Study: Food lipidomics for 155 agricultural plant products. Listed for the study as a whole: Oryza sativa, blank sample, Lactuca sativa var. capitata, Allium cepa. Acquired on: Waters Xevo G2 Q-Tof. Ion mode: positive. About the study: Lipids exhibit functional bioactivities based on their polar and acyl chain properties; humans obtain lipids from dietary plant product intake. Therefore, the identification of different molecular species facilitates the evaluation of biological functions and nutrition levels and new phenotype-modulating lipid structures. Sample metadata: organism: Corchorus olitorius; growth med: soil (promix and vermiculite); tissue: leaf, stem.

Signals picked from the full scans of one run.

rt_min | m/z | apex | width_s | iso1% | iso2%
8.51 | 851.791 | 1.5e3 | 5 | - | -
8.51 | 964.867 | 1.0e3 | 3 | - | -
8.51 | 904.820 | 8.0e2 | 11 | - | -
8.51 | 688.501 | 7.9e2 | 6 | - | -
8.51 | 766.648 | 5.0e2 | 6 | - | -
8.51 | 1142.377 | 4.4e2 | 5 | - | -
8.51 | 710.472 | 4.0e2 | 7 | - | -
8.52 | 851.763 | 1.4e3 | 5 | - | -
8.52 | 965.864 | 1.3e3 | 5 | - | -
8.52 | 918.810 | 1.2e3 | 4 | - | -
8.52 | 836.763 | 6.9e2 | 7 | - | -
8.52 | 978.857 | 6.4e2 | 8 | 77 | -
8.52 | 922.803 | 5.1e2 | 4 | - | -
8.52 | 575.493 | 3.5e2 | 10 | - | -
8.53 | 965.836 | 1.0e3 | 4 | - | -
8.53 | 712.479 | 5.9e2 | 5 | - | -
8.53 | 575.504 | 4.6e2 | 7 | - | -
8.53 | 716.503 | 4.4e2 | 5 | - | -
8.55 | 715.512 | 5.9e2 | 10 | - | -
8.55 | 450.358 | 4.2e2 | 11 | - | -
8.55 | 976.859 | 3.4e2 | 5 | - | -
8.56 | 852.783 | 7.7e2 | 6 | - | -
8.56 | 688.476 | 5.5e2 | 8 | - | -
8.58 | 932.811 | 4.6e2 | 7 | - | -
8.58 | 825.760 | 4.2e2 | 4 | - | -
8.59 | 879.736 | 1.3e3 | 7 | 49 | -
8.59 | 990.873 | 8.2e2 | 6 | - | -
8.59 | 788.770 | 5.4e2 | 6 | - | -
8.59 | 948.830 | 5.2e2 | 5 | - | -
8.59 | 837.759 | 4.8e2 | 5 | - | -
8.59 | 1004.888 | 4.6e2 | 6 | - | -
8.59 | 888.784 | 4.2e2 | 7 | - | -
8.60 | 686.642 | 1.6e3 | 7 | 65 | -
8.60 | 714.501 | 9.5e2 | 4 | - | -
8.60 | 691.493 | 7.9e2 | 4 | - | -
8.60 | 912.797 | 7.2e2 | 4 | 27 | -
8.60 | 727.680 | 6.3e2 | 6 | - | -
8.60 | 991.890 | 6.2e2 | 4 | - | -
8.60 | 930.818 | 5.7e2 | 5 | - | -
8.60 | 796.734 | 4.4e2 | 7 | - | -
8.61 | 944.839 | 1.1e3 | 8 | - | -
8.61 | 831.714 | 7.7e2 | 2 | - | -
8.61 | 729.697 | 4.5e2 | 3 | - | -
8.62 | 1016.878 | 7.3e2 | 6 | - | -
8.62 | 834.726 | 6.0e2 | 6 | - | -
8.62 | 894.541 | 5.7e2 | 10 | - | -
8.63 | 188.962 | 8.0e2 | 5 | - | -
8.63 | 995.872 | 6.6e2 | 5 | 53 | -
8.63 | 905.765 | 5.7e2 | 3 | - | -
8.63 | 139.122 | 4.5e2 | 13 | - | -
8.63 | 728.686 | 4.2e2 | 3 | - | -
8.63 | 766.659 | 3.6e2 | 5 | - | -
8.64 | 836.761 | 1.4e3 | 8 | - | -
8.64 | 837.775 | 1.0e3 | 9 | 35 | 21
8.64 | 982.888 | 3.9e2 | 3 | - | -
8.64 | 892.534 | 3.5e2 | 8 | - | -
8.64 | 538.443 | 3.4e2 | 9 | - | -
8.65 | 793.567 | 3.4e2 | 4 | - | -
8.66 | 691.504 | 7.0e2 | 6 | - | -
8.66 | 409.383 | 5.8e2 | 6 | - | -
8.68 | 169.135 | 1.3e3 | 6 | - | -
8.69 | 171.147 | 7.0e2 | 4 | - | -
8.69 | 142.123 | 4.4e2 | 6 | - | -
8.69 | 713.480 | 3.9e2 | 8 | - | -
8.70 | 690.617 | 1.1e3 | 5 | 66 | -
8.70 | 710.691 | 7.7e2 | 3 | 51 | -
8.70 | 915.826 | 5.7e2 | 5 | - | -
8.70 | 151.126 | 4.1e2 | 6 | - | -
8.70 | 810.734 | 4.1e2 | 3 | - | -
8.70 | 970.870 | 3.4e2 | 7 | - | -
8.71 | 183.151 | 7.3e2 | 3 | - | -
8.71 | 914.806 | 3.9e2 | 5 | - | -
8.71 | 970.858 | 3.6e2 | 6 | - | -
8.71 | 750.717 | 9.3e2 | 6 | - | -
8.71 | 718.526 | 6.9e2 | 3 | - | -
8.71 | 691.614 | 6.0e2 | 5 | - | -
8.71 | 916.815 | 5.8e2 | 3 | - | -
8.71 | 905.755 | 5.6e2 | 3 | - | -
8.71 | 962.899 | 4.4e2 | 4 | - | -
8.71 | 909.548 | 4.3e2 | 4 | - | -
8.71 | 167.032 | 3.6e2 | 3 | - | -
8.72 | 1009.733 | 8.0e2 | 4 | 44 | -
8.72 | 746.647 | 7.0e2 | 3 | - | -
8.72 | 963.898 | 4.3e2 | 4 | - | -
8.72 | 427.373 | 4.2e2 | 9 | - | -
8.73 | 967.840 | 7.7e2 | 2 | - | -
8.73 | 125.107 | 6.6e2 | 7 | - | -
8.74 | 155.119 | 5.8e2 | 11 | - | -
8.74 | 716.521 | 9.4e2 | 2 | - | -
8.74 | 1012.714 | 7.7e2 | 1 | - | -
8.74 | 190.955 | 6.2e2 | 2 | - | -
8.75 | 862.782 | 1.6e3 | 6 | 58 | -
8.75 | 410.385 | 1.3e3 | 4 | 15 | -
8.75 | 872.572 | 1.3e3 | 14 | - | -
8.75 | 782.562 | 8.4e2 | 1 | - | -
8.75 | 747.666 | 8.1e2 | 3 | - | -
8.75 | 759.573 | 7.0e2 | 1 | - | -
8.75 | 850.776 | 6.7e2 | 4 | 50 | -
8.75 | 392.288 | 5.9e2 | 4 | - | -
8.75 | 756.555 | 5.8e2 | 8 | - | -
8.75 | 690.626 | 5.4e2 | 2 | - | -
8.75 | 171.150 | 4.8e2 | 4 | - | -
8.75 | 751.716 | 4.7e2 | 2 | - | -
8.75 | 713.497 | 4.3e2 | 4 | - | -
8.75 | 954.629 | 4.2e2 | 1 | - | -
8.75 | 784.575 | 4.0e2 | 3 | - | -
8.75 | 893.539 | 1.4e3 | 3 | 77 | -
8.75 | 758.559 | 1.4e3 | 4 | - | -
8.75 | 1011.731 | 5.6e2 | 2 | - | -
8.75 | 798.505 | 3.5e2 | 2 | - | -
8.76 | 968.835 | 8.8e2 | 3 | - | -
8.76 | 188.956 | 8.6e2 | 5 | - | -
8.76 | 279.158 | 4.1e2 | 2 | - | -
8.76 | 691.495 | 4.0e2 | 2 | - | -
8.76 | 688.483 | 1.6e3 | 4 | - | -
8.76 | 169.134 | 1.6e3 | 43 | - | -
8.76 | 921.824 | 8.4e2 | 3 | - | -
8.76 | 874.771 | 7.3e2 | 3 | - | -
8.76 | 865.797 | 6.3e2 | 1 | - | -
8.76 | 1021.879 | 5.6e2 | 2 | - | -
8.76 | 732.661 | 5.1e2 | 5 | - | -
8.76 | 695.458 | 4.8e2 | 3 | - | -
8.76 | 139.125 | 4.0e2 | 7 | - | -
8.76 | 783.581 | 4.0e2 | 2 | - | -
8.76 | 714.503 | 1.4e3 | 7 | - | -
8.76 | 427.380 | 5.8e2 | 1 | - | -
8.76 | 943.854 | 4.6e2 | 1 | - | -
8.77 | 746.674 | 1.1e3 | 4 | - | -
8.77 | 747.686 | 8.8e2 | 6 | - | -
8.77 | 905.811 | 3.8e2 | 3 | - | -
8.77 | 1020.874 | 3.4e2 | 2 | - | -
8.77 | 706.637 | 9.2e2 | 5 | - | -
8.77 | 888.809 | 6.3e2 | 4 | - | -
8.77 | 155.115 | 5.1e2 | 2 | - | -
8.77 | 889.793 | 3.6e2 | 3 | - | -
8.78 | 866.820 | 5.6e2 | 2 | - | -
8.78 | 689.501 | 5.5e2 | 1 | - | -
8.78 | 873.571 | 4.8e2 | 2 | - | -
8.78 | 151.126 | 4.5e2 | 2 | - | -
8.78 | 1064.931 | 3.7e2 | 1 | - | -
8.78 | 137.108 | 3.4e2 | 4 | - | -
8.78 | 916.830 | 3.4e2 | 1 | - | -
8.78 | 111.094 | 8.3e2 | 2 | - | -
8.78 | 537.456 | 7.2e2 | 3 | - | -
8.78 | 158.153 | 4.5e2 | 2 | - | -
8.78 | 940.863 | 4.1e2 | 2 | - | -
8.78 | 838.790 | 4.1e2 | 1 | - | -
8.78 | 780.561 | 3.5e2 | 4 | - | -
8.79 | 747.671 | 1.3e3 | 3 | - | -
8.79 | 1061.954 | 4.6e2 | 1 | - | -
8.79 | 114.092 | 6.8e2 | 6 | - | -
8.79 | 710.474 | 4.3e2 | 2 | - | -
8.79 | 156.139 | 3.9e2 | 3 | - | -
8.79 | 759.589 | 3.8e2 | 3 | - | -
8.79 | 751.707 | 3.5e2 | 2 | - | -
8.80 | 867.824 | 9.9e2 | 3 | 23 | -
8.80 | 712.493 | 8.4e2 | 10 | 35 | 82
8.80 | 862.778 | 7.3e2 | 2 | - | -
8.80 | 717.520 | 4.5e2 | 3 | - | -
8.80 | 894.804 | 4.1e2 | 11 | - | -
8.80 | 782.562 | 3.5e2 | 2 | - | -
8.81 | 865.797 | 1.2e3 | 4 | - | -
8.81 | 964.824 | 1.1e3 | 4 | - | -
8.81 | 938.818 | 4.2e2 | 2 | - | -
8.81 | 786.590 | 3.9e2 | 1 | - | -
8.81 | 697.479 | 3.8e2 | 14 | - | -
8.81 | 128.106 | 8.3e2 | 4 | - | -
8.81 | 691.502 | 7.2e2 | 8 | 47 | -
8.81 | 167.033 | 5.4e2 | 2 | - | -
8.81 | 793.547 | 4.7e2 | 2 | - | -
8.81 | 784.576 | 4.5e2 | 3 | - | -
8.81 | 207.158 | 4.4e2 | 5 | - | -
8.81 | 839.794 | 4.3e2 | 1 | - | -
8.81 | 780.538 | 4.0e2 | 2 | - | -
8.81 | 866.805 | 1.1e3 | 3 | - | -
8.81 | 170.128 | 1.1e3 | 2 | - | -
8.81 | 792.560 | 9.2e2 | 2 | - | -
8.81 | 954.852 | 5.1e2 | 2 | - | -
8.81 | 892.539 | 3.7e2 | 3 | - | -
8.81 | 908.523 | 3.6e2 | 2 | - | -
8.81 | 952.865 | 3.6e2 | 2 | - | -
8.82 | 147.932 | 1.2e3 | 25 | - | -
8.82 | 757.548 | 6.4e2 | 1 | - | -
8.82 | 715.503 | 5.8e2 | 9 | - | -
8.82 | 929.808 | 4.2e2 | 2 | - | -
8.82 | 171.148 | 5.8e2 | 5 | - | -
8.82 | 889.796 | 5.4e2 | 1 | - | -
8.82 | 151.124 | 5.3e2 | 9 | - | -
8.82 | 575.507 | 4.9e2 | 2 | - | -
8.82 | 715.515 | 4.2e2 | 5 | - | -
8.82 | 895.543 | 3.7e2 | 4 | - | -
8.83 | 690.513 | 1.2e3 | 3 | - | -
8.83 | 866.822 | 1.0e3 | 2 | - | -
8.83 | 964.806 | 8.4e2 | 5 | - | -
8.83 | 766.667 | 5.4e2 | 3 | - | -
8.83 | 156.141 | 5.3e2 | 3 | - | -
8.83 | 940.847 | 4.8e2 | 1 | - | -
8.83 | 1092.905 | 4.1e2 | 6 | - | -
8.83 | 879.813 | 3.8e2 | 2 | - | -
8.83 | 199.172 | 3.5e2 | 7 | - | -
